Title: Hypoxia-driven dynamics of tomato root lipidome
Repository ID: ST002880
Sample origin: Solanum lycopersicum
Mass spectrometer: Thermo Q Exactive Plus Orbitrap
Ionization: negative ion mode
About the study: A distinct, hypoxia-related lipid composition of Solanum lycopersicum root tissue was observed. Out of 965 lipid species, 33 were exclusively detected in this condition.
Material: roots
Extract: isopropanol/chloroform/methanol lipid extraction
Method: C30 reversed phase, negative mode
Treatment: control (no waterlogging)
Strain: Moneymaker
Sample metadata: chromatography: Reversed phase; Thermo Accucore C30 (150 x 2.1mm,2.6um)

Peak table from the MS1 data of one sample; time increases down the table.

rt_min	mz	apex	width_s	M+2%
23.81	173.925	7.7e4	32	-
23.84	780.634	1.9e5	8	15
23.84	666.604	1.7e5	8	-
23.84	180.883	6.6e4	27	-
23.87	117.918	4.9e5	12	-
23.87	113.024	1.8e5	11	-
23.87	101.923	1.5e5	27	-
23.87	159.040	1.1e5	21	-
23.87	127.039	8.6e4	8	-
23.87	112.998	8.2e4	26	-
23.87	192.890	6.7e4	26	-
23.89	158.968	1.4e5	33	-
23.89	158.969	1.2e5	24	-
23.89	119.923	1.2e5	23	-
23.89	115.915	1.1e5	15	-
23.89	483.196	9.3e4	26	-
23.89	116.923	7.0e4	12	-
23.89	299.919	6.3e4	26	-
23.89	200.851	5.9e4	18	-
23.89	912.671	5.8e4	6	-
23.92	136.890	2.2e5	26	-
23.92	235.085	2.2e5	356	-
23.92	259.901	2.2e5	23	-
23.92	112.944	1.8e5	11	-
23.92	160.892	1.5e5	26	-
23.92	159.893	1.4e5	30	-
23.92	144.865	5.8e4	14	-
23.95	724.647	5.6e5	8	-
23.95	222.878	4.1e5	26	-
23.95	792.634	2.7e5	8	13
23.95	220.877	2.7e5	27	-
23.95	131.914	2.2e5	29	-
23.95	160.978	2.1e5	31	-
23.95	838.624	1.7e5	10	-
23.95	158.981	1.2e5	29	-
23.95	115.924	1.2e5	29	-
23.95	115.878	1.2e5	6	-
23.95	187.888	1.2e5	27	-
23.95	184.889	1.2e5	26	-
23.95	106.917	1.1e5	321	-
